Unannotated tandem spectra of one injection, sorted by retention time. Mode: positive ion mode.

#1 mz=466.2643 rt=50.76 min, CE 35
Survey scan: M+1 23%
strong (>30%): 294.8535 316.8612 448.6609
medium (5-30%): 137.0873 258.2430 258.9088 286.7984 430.6748
weak (<5%): 162.8720 277.1129

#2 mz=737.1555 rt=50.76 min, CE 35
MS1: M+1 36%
strong (>30%): 271.1053 605.1102 606.0718
medium (5-30%): 272.1189 519.1036 520.1658 651.0401
weak (<5%): 403.2117 561.0726 652.1224

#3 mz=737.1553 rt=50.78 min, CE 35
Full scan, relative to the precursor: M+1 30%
strong (>30%): 271.1419 605.0710
medium (5-30%): 519.1272 651.0532
weak (<5%): 561.0281

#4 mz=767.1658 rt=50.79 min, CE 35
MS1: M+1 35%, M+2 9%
strong (>30%): 301.1431 549.0596
medium (5-30%): 258.1375 519.1225 635.0847 681.0629
weak (<5%): 286.1378 463.1081 723.0313 748.9666

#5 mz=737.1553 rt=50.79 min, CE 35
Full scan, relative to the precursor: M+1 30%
strong (>30%): 271.0906 519.0712 605.1041 606.1485
medium (5-30%): 272.0854 520.1954 561.1412 651.0951
weak (<5%): 403.1131 652.0925

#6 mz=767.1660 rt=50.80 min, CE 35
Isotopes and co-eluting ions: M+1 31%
strong (>30%): 301.0699 549.0923
medium (5-30%): 519.1984 635.1466 681.0475
weak (<5%): 258.1270 286.0896 463.1016 505.2090 749.1800

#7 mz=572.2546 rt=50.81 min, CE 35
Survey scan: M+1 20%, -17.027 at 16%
strong (>30%): 230.9226 248.8857 342.8920 360.8961 388.8931 406.9419 424.9355
medium (5-30%): 302.8040 406.2224 424.3267

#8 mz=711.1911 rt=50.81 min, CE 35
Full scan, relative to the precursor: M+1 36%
strong (>30%): 271.0918 433.0412
medium (5-30%): 549.0847
weak (<5%): 261.1027 313.0961 365.0383 692.2225 693.2778

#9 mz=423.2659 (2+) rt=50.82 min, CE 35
strong (>30%): 362.9950 377.0141 405.1723
medium (5-30%): 283.3685 300.5741 364.2555 379.1692 380.2887 406.8070 408.0729

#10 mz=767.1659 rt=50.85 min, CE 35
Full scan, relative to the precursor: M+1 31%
strong (>30%): 301.0687 549.1071
medium (5-30%): 519.0870 635.0323 681.1381
weak (<5%): 258.1364 286.1948 463.0583 505.1167 749.2850

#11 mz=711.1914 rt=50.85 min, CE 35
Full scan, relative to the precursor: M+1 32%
strong (>30%): 271.0674 433.0831
medium (5-30%): 261.1659 549.2663
weak (<5%): 313.1102 693.3528

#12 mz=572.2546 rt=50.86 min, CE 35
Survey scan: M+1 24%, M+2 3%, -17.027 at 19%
strong (>30%): 230.9682 248.9971 360.9581 389.0526 407.0100 424.7841
medium (5-30%): 303.0717 320.9431 342.9836 360.3305

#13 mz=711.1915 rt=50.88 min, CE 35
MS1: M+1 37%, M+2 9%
strong (>30%): 271.0566 433.0539
medium (5-30%): 549.1807
weak (<5%): 261.0394 321.1225 365.0051 693.2053

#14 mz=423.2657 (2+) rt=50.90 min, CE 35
strong (>30%): 405.2314
medium (5-30%): 212.9279 286.1527 363.3681 364.8894 367.0415 377.3436 387.3589 406.2357 408.8246

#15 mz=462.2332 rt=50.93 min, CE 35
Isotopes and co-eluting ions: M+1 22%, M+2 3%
strong (>30%): 265.0825 283.0201
medium (5-30%): 151.0692 175.0385 217.0921 295.1837 312.3604 313.2010 444.0129 444.7151

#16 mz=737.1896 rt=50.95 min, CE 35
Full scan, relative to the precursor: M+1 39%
strong (>30%): 271.0809 519.1033
medium (5-30%): 433.1016 605.1042 651.1423
weak (<5%): 475.0813 489.2275

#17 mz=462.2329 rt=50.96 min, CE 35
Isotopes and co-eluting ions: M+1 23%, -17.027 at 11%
strong (>30%): 265.1498 283.1319 408.9983 444.3489
medium (5-30%): 133.1209 151.0369 174.8765 295.0493 300.3751 445.2705

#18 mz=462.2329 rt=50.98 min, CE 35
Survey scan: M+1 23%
strong (>30%): 265.2202 283.1355
medium (5-30%): 151.0497 246.9271 276.9355 282.2932 313.3071 409.0814 444.0958 444.7631

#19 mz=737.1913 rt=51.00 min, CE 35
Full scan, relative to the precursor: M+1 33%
strong (>30%): 271.0236 519.1603
medium (5-30%): 433.0347 605.1329 651.1004
weak (<5%): 475.0952 489.1165

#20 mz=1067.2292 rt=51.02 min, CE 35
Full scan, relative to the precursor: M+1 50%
strong (>30%): 527.3627 663.5369 722.5338 742.4631 762.9712 818.2372 981.6675 1049.5256
medium (5-30%): 920.5095 1005.2982

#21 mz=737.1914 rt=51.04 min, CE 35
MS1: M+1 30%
strong (>30%): 271.0685 519.1315 520.1127
medium (5-30%): 272.0815 433.0237 489.2057 651.0279
weak (<5%): 475.1139 605.0718 606.1949

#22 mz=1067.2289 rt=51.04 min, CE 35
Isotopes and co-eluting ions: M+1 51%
strong (>30%): 606.7240 933.9124 1012.1152 1047.2969 1049.6963
medium (5-30%): 724.5744 762.2733 768.7148 990.6382 1018.0674

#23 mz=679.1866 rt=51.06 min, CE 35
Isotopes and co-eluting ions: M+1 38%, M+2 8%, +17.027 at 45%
strong (>30%): 271.1574 522.2752 647.2669 661.2342
medium (5-30%): 464.2564 546.8268 628.9060 634.6241 646.2210 660.1365

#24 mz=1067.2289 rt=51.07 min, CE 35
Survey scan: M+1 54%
strong (>30%): 435.5223 594.2932 704.9866 848.6178 903.3230 938.3062 946.9076 952.5741 1023.3936 1044.6260

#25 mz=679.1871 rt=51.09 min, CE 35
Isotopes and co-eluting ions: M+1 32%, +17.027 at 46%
strong (>30%): 271.0918 647.3202 660.2267 661.2263
medium (5-30%): 395.0445 464.2474 503.0844 522.2844 629.3069 646.4059

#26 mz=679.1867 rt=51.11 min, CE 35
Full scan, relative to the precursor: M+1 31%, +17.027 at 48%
strong (>30%): 271.1152 647.3785 660.1722 661.3303
medium (5-30%): 395.1583 502.4913 522.2888 571.1932 642.8199 646.1735

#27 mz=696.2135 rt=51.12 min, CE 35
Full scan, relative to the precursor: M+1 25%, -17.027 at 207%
strong (>30%): 301.1160 302.1519 502.7455 570.4347 677.3005 678.3858 679.0493
medium (5-30%): 462.9720 571.1049 661.0214

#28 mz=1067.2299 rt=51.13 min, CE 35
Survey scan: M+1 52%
strong (>30%): 490.7797 540.4037 709.5822 819.6254 832.3650 891.7571 906.4379 958.5587 982.4521 1021.6742

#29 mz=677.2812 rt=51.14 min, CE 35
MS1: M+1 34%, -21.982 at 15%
strong (>30%): 659.2281
medium (5-30%): 271.1519 545.1613 627.2637 640.9770 645.3727 658.5294
weak (<5%): 500.2194 501.3247 601.7479

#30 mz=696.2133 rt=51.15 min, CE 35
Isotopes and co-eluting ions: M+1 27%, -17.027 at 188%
strong (>30%): 300.9903 570.9284 677.3192 678.2454 678.9076
medium (5-30%): 302.0655 394.9844 462.9268 661.0278 663.0876

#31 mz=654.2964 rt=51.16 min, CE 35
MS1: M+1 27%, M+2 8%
strong (>30%): 272.0480 447.0270 464.8984 482.8919 522.2411
medium (5-30%): 271.0791 273.1398 306.9995 323.0445 521.3235

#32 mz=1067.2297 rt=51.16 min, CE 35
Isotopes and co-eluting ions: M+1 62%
strong (>30%): 726.4727 804.8231 873.5648 888.0255 891.2915 892.2574 904.2563 906.3948 935.4703 939.7903

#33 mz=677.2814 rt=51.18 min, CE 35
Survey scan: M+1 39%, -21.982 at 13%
strong (>30%): 659.2507
medium (5-30%): 627.2720 644.4516 645.2981 658.4601
weak (<5%): 305.1501 447.4390 549.0821 641.1604 646.4089

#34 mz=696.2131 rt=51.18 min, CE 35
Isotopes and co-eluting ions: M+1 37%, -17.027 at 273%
strong (>30%): 301.1382 395.0076 502.8401 570.5594 571.3124 677.1954 678.2852 678.9512
medium (5-30%): 302.2073 661.4243

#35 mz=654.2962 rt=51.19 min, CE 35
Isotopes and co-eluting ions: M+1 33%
strong (>30%): 272.0951 446.8448 465.0471 482.7925
medium (5-30%): 271.0617 273.0617 306.9186 428.9778 521.1690 522.1728

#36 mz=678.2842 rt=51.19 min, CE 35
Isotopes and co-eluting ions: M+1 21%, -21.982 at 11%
strong (>30%): 660.1967
medium (5-30%): 272.2129 428.2234 494.1012 546.1879 617.9908 628.2890 633.7283 646.2090 655.2106

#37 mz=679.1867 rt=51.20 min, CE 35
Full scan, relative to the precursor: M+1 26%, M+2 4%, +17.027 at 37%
strong (>30%): 522.1954 523.2095 635.9488 647.3025 648.2462 661.4645 662.3558
medium (5-30%): 272.2346 395.2135 644.1368

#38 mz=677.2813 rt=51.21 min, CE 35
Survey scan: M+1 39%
strong (>30%): 659.2805
medium (5-30%): 627.3517 645.2843 658.5966
weak (<5%): 271.1358 305.1857 428.9390 626.5428 633.3400 641.3758

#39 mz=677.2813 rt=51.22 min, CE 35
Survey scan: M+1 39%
strong (>30%): 553.3884 646.2188 660.2514
medium (5-30%): 305.1929 306.2764 386.1374 502.4214 628.3270 650.2070 659.6077

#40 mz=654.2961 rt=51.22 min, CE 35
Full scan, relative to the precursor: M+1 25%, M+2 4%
strong (>30%): 271.0923 272.0551 464.9037 482.9673 522.1612
medium (5-30%): 273.1197 274.1681 307.2037 323.0210 447.2326

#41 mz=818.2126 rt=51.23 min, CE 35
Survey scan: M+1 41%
strong (>30%): 271.0556 519.1702
medium (5-30%): 433.1284 570.1596
weak (<5%): 475.0572 552.2280 800.1996

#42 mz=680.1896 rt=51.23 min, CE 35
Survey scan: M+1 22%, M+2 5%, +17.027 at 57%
strong (>30%): 272.1989 464.2960 522.2013 647.1780 648.1931 661.7838
medium (5-30%): 503.2037 514.0270 643.2102 662.6419

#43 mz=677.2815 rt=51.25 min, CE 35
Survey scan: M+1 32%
strong (>30%): 646.4014 660.2396
medium (5-30%): 426.4492 553.4499 597.3987 598.2200 616.3153 617.1311 628.1566 667.6981

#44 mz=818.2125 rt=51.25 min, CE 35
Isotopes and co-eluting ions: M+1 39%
strong (>30%): 271.0418 519.0812
medium (5-30%): 433.1282 570.2545
weak (<5%): 313.1758 552.1838 800.2614

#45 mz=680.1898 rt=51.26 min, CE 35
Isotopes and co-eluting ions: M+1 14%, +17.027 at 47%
strong (>30%): 522.2595 647.3439 648.2901 661.4307 662.2023
medium (5-30%): 271.9253 548.2250 608.6337 619.3984 629.5855

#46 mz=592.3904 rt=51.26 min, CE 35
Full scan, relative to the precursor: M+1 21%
strong (>30%): 323.0117 538.1956 546.8036 574.4586 575.1568
medium (5-30%): 230.8489 502.2859 542.0845 547.8076 564.3020

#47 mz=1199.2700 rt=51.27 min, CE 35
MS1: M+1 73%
strong (>30%): 339.0186 540.2081 616.1086 1035.2053 1078.6233 1122.7892 1154.9032 1155.6177 1167.7799

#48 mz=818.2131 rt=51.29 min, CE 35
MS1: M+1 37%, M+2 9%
strong (>30%): 271.1580 519.1315
medium (5-30%): 433.1135 570.1745
weak (<5%): 475.1160 552.2930 800.2372

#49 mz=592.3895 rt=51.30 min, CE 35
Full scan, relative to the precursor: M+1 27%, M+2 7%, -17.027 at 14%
strong (>30%): 208.0376 574.3752 575.2929
medium (5-30%): 191.0381 309.0914 353.3657 367.1251 410.7350 427.2318 448.3741

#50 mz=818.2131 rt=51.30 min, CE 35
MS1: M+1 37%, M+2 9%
strong (>30%): 271.0094 519.0867 520.1286
medium (5-30%): 272.1375 434.1481 570.3173 571.2894
weak (<5%): 433.0745 553.1996 801.1502

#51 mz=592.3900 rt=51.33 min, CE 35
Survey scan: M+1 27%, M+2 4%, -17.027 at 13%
strong (>30%): 278.6949 574.5455 575.2847
medium (5-30%): 221.0870 398.1962 438.2230 457.4933 460.2254 530.4341 553.7139

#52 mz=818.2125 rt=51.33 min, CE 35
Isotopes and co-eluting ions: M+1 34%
strong (>30%): 271.0837 519.0715 520.1624
medium (5-30%): 272.0628 434.1022 570.3438 571.2962 801.1530
weak (<5%): 433.0951 553.2833

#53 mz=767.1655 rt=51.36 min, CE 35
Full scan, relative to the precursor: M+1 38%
strong (>30%): 301.0479 635.0546
medium (5-30%): 549.1320 591.1513 681.1325
weak (<5%): 258.1092 286.1138 433.1858 734.3568 748.3353

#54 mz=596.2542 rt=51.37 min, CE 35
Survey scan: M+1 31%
strong (>30%): 302.2052 406.8995 578.2845
medium (5-30%): 249.1723 349.1961 424.9964 460.0010 514.7462 553.4734 562.7134

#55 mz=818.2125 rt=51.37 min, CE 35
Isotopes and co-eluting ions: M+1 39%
strong (>30%): 271.0822 519.1106 520.2040
medium (5-30%): 272.1529 434.0086 571.2010
weak (<5%): 433.1187 553.1982 570.1887 801.3731

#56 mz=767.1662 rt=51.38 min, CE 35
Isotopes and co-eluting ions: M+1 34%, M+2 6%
strong (>30%): 301.0952 635.1240
medium (5-30%): 549.1122 591.0659 681.0676
weak (<5%): 258.0872 286.0583 433.1786 617.1406 749.2081

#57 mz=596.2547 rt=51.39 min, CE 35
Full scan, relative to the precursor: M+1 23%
strong (>30%): 248.9317 302.1324 406.8012 578.1346 586.9048
medium (5-30%): 229.1757 272.1475 510.2991 535.8342 581.2018

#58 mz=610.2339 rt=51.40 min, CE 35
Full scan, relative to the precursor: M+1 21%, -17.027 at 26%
strong (>30%): 309.1843 539.0193
medium (5-30%): 291.0206 345.0826 521.1931 556.2674 557.0530 574.2767 575.2199 592.0930

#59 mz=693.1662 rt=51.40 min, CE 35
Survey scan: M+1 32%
strong (>30%): 271.0328 519.2314
medium (5-30%): 433.1172 445.2151 518.6274 561.2250 607.1849 674.6019 675.3436
weak (<5%): 475.1329

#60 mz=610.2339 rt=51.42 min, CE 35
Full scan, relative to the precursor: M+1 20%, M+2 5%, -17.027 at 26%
strong (>30%): 309.0134 539.1950 556.8178
medium (5-30%): 290.8204 327.0687 345.1041 521.0281 538.4233 574.3886 575.0638

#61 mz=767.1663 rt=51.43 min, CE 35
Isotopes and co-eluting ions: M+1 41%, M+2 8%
strong (>30%): 301.1436 635.0579
medium (5-30%): 549.0815 591.2684 681.0424
weak (<5%): 258.1149 286.0759 433.1772 734.1650 749.1921

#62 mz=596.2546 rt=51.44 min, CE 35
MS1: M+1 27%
strong (>30%): 236.0900 271.0318 272.1917 301.0848 349.2541 492.2150 565.9463 573.8082 578.0345
medium (5-30%): 407.2191

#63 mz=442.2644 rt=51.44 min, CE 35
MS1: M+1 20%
strong (>30%): 190.9250 280.1067 295.0238 398.2588 424.3914 425.3178
medium (5-30%): 258.7501 262.7441 356.3508 406.2508

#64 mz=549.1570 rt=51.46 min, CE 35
strong (>30%): 301.0975
medium (5-30%): 463.0668
weak (<5%): 255.0791 505.1506 531.0425

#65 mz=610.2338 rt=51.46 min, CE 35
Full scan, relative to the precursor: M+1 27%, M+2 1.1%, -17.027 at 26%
strong (>30%): 309.1168 538.9623 556.8912
medium (5-30%): 291.1399 345.0997 521.0109 574.3647 575.1830 592.2697
weak (<5%): 538.1681

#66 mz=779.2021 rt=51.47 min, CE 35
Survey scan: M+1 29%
strong (>30%): 271.0236 519.1052
medium (5-30%): 433.0909
weak (<5%): 475.0945 531.1657 693.1383 760.3793 761.3284

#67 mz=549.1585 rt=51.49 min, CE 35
strong (>30%): 301.0917
medium (5-30%): 462.9926
weak (<5%): 255.1831 505.0314 531.0124

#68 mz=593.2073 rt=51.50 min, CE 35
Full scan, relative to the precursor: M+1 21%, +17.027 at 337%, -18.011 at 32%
strong (>30%): 575.1489
medium (5-30%): 309.2455 429.1837 469.0213 473.3008 487.0452 502.9000 506.9469 554.8455 576.0815

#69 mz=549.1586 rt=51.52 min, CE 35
strong (>30%): 301.0864
medium (5-30%): 463.0591 505.1011
weak (<5%): 255.0940 417.1368 531.1548

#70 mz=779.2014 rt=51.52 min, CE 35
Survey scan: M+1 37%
strong (>30%): 271.1316 519.0486
medium (5-30%): 433.0785
weak (<5%): 475.1340 531.1818 693.1246 760.4241 761.3155

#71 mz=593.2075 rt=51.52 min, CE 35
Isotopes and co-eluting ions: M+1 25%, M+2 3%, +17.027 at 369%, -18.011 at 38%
strong (>30%): 469.0811 487.0401 575.1155
medium (5-30%): 323.0092 367.0555 410.9389 425.0187 429.1225 507.1039 573.2596

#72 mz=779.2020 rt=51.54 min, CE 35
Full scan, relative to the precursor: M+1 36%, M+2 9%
strong (>30%): 271.0331 519.0850
medium (5-30%): 433.0494 531.2115
weak (<5%): 475.2402 693.1398 760.2769 761.3026

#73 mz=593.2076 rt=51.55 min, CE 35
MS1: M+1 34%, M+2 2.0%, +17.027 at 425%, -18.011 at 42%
strong (>30%): 429.2819 487.3125 575.0201
medium (5-30%): 278.8429 442.4830 468.9655 507.0584 524.8670 536.9991 575.9741

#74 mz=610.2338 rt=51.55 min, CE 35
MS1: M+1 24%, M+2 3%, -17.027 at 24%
strong (>30%): 309.2874 310.1619 540.1362 557.9665
medium (5-30%): 346.0369 521.9464 539.4578 576.1685 593.3840 594.1120

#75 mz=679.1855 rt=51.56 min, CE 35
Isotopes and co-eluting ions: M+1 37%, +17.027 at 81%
strong (>30%): 301.0868 549.0521
medium (5-30%): 286.1147
weak (<5%): 257.9744 271.0535 272.1147 433.2299 463.0261 505.1488 595.0654

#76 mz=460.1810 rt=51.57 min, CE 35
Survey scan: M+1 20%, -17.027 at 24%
strong (>30%): 195.0867 219.0117 261.1528 303.2242 407.0338
medium (5-30%): 285.1295 388.9303 425.0775 442.1091 442.9422

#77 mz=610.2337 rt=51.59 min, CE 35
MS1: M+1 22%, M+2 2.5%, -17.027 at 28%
strong (>30%): 309.1234 310.1895 540.0735 557.9573
medium (5-30%): 345.9467 522.0627 539.4610 557.1946 575.4847 593.1745

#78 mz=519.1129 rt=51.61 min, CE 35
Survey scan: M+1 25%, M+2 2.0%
strong (>30%): 271.0923 272.0747
weak (<5%): 433.0106 434.1041

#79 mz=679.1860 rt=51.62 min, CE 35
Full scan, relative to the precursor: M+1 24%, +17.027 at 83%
strong (>30%): 301.1308 549.0543
medium (5-30%): 286.0396 595.2141
weak (<5%): 258.1555 271.0707 272.1089 433.1110 463.1434 505.1724

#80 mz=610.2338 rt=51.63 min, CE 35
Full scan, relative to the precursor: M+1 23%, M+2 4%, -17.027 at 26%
strong (>30%): 309.0524 310.1273 540.0787 557.7442
medium (5-30%): 448.8099 521.5425 522.3651 575.9576 593.2617 594.0684

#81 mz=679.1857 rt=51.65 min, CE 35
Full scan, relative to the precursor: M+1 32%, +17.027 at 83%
strong (>30%): 271.0498
medium (5-30%): 519.2034 593.2329 635.2028 660.2131 661.2485
weak (<5%): 546.9992 646.5270 647.4278

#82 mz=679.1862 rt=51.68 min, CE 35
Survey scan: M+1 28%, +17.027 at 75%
strong (>30%): 271.1801
medium (5-30%): 519.1168 593.0674 647.3796 660.0904 661.3001
weak (<5%): 433.1598 522.1624 635.0923 646.5823

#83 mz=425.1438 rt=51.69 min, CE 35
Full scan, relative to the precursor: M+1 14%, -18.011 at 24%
strong (>30%): 321.0861 338.0348 353.2563 379.2964 386.1562 393.0292 396.8275 399.0124 406.6607 407.4057

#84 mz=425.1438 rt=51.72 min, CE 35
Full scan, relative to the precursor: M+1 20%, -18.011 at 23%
strong (>30%): 406.4086 407.4591 410.3474 416.1028
medium (5-30%): 311.2339 320.2805 379.1866 389.3760 408.2887 411.1268

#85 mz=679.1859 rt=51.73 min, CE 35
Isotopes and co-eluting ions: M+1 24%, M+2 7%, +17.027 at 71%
strong (>30%): 271.1763
medium (5-30%): 519.0734 522.1677 593.2463 647.4124 661.2655
weak (<5%): 629.2658 634.9765 643.3208 646.5118

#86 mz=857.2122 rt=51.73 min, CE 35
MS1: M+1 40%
strong (>30%): 271.0808 272.0974 519.0574 520.1999
medium (5-30%): 433.1633 434.0731 652.0491
weak (<5%): 651.0473 704.1006 772.1860

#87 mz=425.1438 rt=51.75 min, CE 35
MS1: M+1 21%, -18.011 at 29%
strong (>30%): 406.2126 407.2363
medium (5-30%): 219.2585 234.7503 257.0436 321.1682 348.3116 363.2479 377.0251 416.3476

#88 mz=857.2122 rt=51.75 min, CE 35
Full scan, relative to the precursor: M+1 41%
strong (>30%): 271.0678 272.0284 519.1056 520.1256
medium (5-30%): 434.1432 610.1008 652.1096
weak (<5%): 432.9957 704.1437 771.8940

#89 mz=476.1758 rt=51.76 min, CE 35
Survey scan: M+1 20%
strong (>30%): 211.0041
medium (5-30%): 154.9771 170.0762 179.0537 319.1496 405.1319 423.0396 441.1322 459.0210
weak (<5%): 458.1144

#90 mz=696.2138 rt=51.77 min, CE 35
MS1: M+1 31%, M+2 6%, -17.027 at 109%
strong (>30%): 315.1328 395.1113 502.6738 570.8465 677.2160 678.3036
medium (5-30%): 316.1173 358.9765 564.1287 660.4741

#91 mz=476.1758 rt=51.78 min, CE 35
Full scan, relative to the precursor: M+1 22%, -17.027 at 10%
strong (>30%): 210.9906
medium (5-30%): 155.0343 169.9648 178.9872 319.0737 405.1994 423.0727 440.9668 458.1751 459.1429

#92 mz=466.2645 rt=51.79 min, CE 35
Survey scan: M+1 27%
strong (>30%): 294.9809 422.2804
medium (5-30%): 137.1147 241.0037 259.0195 316.7927 329.9981 380.1899 448.2069
weak (<5%): 420.9636

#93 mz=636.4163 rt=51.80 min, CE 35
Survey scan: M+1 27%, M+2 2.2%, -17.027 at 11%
strong (>30%): 618.3206 619.2578
medium (5-30%): 191.0492 271.1378 322.9167 367.0425 498.9083 517.3542 583.2543 600.3803

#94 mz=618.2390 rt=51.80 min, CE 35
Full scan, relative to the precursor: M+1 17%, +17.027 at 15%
strong (>30%): 429.0865 600.3961
medium (5-30%): 297.0049 410.8243 446.9305 453.2578 471.2545 556.3152 582.3489 599.7414

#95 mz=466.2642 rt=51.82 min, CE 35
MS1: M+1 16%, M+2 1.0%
strong (>30%): 258.8564 295.0831 422.1939
medium (5-30%): 240.9094 257.9694 269.0921 294.3543 317.0948 329.9793 448.2291

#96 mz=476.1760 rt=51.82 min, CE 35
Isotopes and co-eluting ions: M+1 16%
strong (>30%): 210.9960
medium (5-30%): 170.0939 178.9409 319.0466 405.0454 423.1848 440.4292 441.1215 458.1138 459.0882

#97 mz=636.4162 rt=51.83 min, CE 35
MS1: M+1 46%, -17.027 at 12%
strong (>30%): 618.1956 619.1730
medium (5-30%): 234.7612 271.0660 278.8051 367.0075 410.8397 454.8649 517.1592 600.1953

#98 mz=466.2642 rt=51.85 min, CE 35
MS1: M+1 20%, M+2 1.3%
strong (>30%): 294.8896 422.1571
medium (5-30%): 136.9905 241.0160 259.1284 269.0905 276.9284 329.9609 421.1075 448.2205

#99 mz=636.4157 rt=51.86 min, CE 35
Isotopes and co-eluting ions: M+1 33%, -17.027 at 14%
strong (>30%): 618.2598 619.1024
medium (5-30%): 234.8053 278.8944 309.1844 323.0633 366.6544 454.9351 517.1037 600.3505

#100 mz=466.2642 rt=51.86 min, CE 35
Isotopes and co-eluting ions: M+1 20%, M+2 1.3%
strong (>30%): 295.0181 296.0994 423.2130 449.2722
medium (5-30%): 201.0944 258.1541 258.9432 259.8420 431.3027 450.4802

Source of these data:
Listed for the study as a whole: Petroselinum crispum, blank sample
MS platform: LTQ-FT (Thermo Fisher Scientific)
Sample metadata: cultivar: Paramount; treatment: greenhouse grown, 34S labeled; organism: Petroselinum crispum; tissue: shoot
Title: LC-MS analysis of parsley
